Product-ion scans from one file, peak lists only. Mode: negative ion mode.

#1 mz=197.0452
175.0270 (100)

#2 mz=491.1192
245.0454 (100)

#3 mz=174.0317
129.0340 (1), 145.0290 (15), 174.0318 (100)

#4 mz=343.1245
175.0242 (100)

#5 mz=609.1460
145.0290 (13), 173.0241 (24), 174.0318 (80), 175.0395 (100), 176.0430 (7), 402.9905 (9), 565.0436 (5)

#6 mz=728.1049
145.0290 (12), 173.0241 (24), 174.0318 (80), 175.0395 (100), 176.0430 (6), 402.9905 (9), 565.0436 (5)

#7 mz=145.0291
101.0390 (3), 129.0338 (8), 145.0290 (100)

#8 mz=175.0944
129.0338 (4), 145.0290 (52), 173.0241 (100)

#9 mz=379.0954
175.0242 (100)

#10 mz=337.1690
145.0290 (13), 173.0241 (24), 174.0318 (79), 175.0395 (100), 176.0430 (6)

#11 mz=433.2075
145.0290 (13), 173.0241 (24), 174.0318 (79), 175.0395 (100), 176.0430 (6), 402.9909 (9)

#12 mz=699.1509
145.0290 (13), 173.0241 (24), 174.0318 (79), 175.0395 (100), 176.0430 (6), 402.9909 (9), 565.0435 (5)

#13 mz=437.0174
145.0290 (13), 173.0241 (25), 174.0319 (79), 175.0395 (100), 176.0429 (6), 402.9909 (8)

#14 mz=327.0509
327.0508 (100)

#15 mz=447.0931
327.0508 (100)

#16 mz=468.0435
300.9988 (100)

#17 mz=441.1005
175.0243 (100)

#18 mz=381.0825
218.0221 (100)

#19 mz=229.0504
159.0452 (100)

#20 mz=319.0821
159.0451 (100)

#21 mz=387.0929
159.0448 (100)

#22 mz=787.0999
159.0449 (100)

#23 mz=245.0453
203.0334 (100)

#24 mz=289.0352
203.0334 (100)

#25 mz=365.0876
202.0271 (100)

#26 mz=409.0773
202.0271 (100)

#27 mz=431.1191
202.0270 (100)

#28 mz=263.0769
214.8748 (100)

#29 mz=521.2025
300.0276 (100)

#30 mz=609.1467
300.0276 (100)

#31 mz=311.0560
283.0609 (100), 311.0559 (30)

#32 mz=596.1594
284.0325 (5), 285.0403 (100), 593.1516 (7)

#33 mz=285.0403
284.0325 (5), 285.0403 (100)

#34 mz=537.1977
284.0324 (5), 285.0403 (100)

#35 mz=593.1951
284.0325 (5), 285.0403 (100)

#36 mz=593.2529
284.0325 (5), 285.0403 (100)

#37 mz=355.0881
202.9411 (100)

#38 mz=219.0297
145.0290 (100), 173.0243 (11)

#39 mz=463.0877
196.0374 (100)

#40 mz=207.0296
196.0373 (100)

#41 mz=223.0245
196.0374 (100)

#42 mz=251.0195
196.0374 (100)

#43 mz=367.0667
196.0374 (100)

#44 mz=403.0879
196.0374 (100)

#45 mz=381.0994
175.0242 (100)

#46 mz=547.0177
199.0398 (100)

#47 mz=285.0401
167.0345 (5), 256.0372 (3), 285.0396 (100)

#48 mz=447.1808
167.0345 (5), 284.0324 (92), 285.0396 (100), 286.0429 (10)

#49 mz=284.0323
167.0346 (5), 256.0371 (3), 284.0324 (100)

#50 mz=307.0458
167.0346 (5), 284.0324 (92), 285.0396 (100), 286.0430 (10)

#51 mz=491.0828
269.0454 (100)

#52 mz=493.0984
269.0454 (100)

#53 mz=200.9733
114.9882 (100), 158.9782 (76)

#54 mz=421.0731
175.0243 (100)

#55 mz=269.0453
269.0453 (100)

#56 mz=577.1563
269.0453 (100)

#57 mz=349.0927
173.0247 (100)

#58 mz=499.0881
336.0280 (100)

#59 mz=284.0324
284.0324 (100)

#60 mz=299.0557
284.0324 (86), 299.0560 (100)

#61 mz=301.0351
284.0324 (86), 299.0560 (100)

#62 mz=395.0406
284.0324 (86), 299.0560 (100)

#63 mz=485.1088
284.0324 (86), 299.0560 (100)

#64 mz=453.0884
202.9411 (100)

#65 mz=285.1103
133.0292 (54), 151.0032 (12), 175.0397 (19), 199.0396 (16), 268.0375 (100)

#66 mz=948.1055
133.0292 (8), 268.0375 (14), 285.0403 (100)

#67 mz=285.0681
133.0291 (50), 151.0033 (10), 175.0397 (16), 199.0397 (14), 268.0376 (100)

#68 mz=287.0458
133.0291 (8), 268.0376 (13), 285.0403 (100)

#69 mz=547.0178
133.0292 (8), 285.0404 (100)

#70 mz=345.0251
268.0376 (100)

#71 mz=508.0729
292.8104 (100)

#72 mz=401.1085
268.0376 (100)

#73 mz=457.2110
268.0376 (100)

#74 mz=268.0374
240.0419 (1), 268.0376 (100)
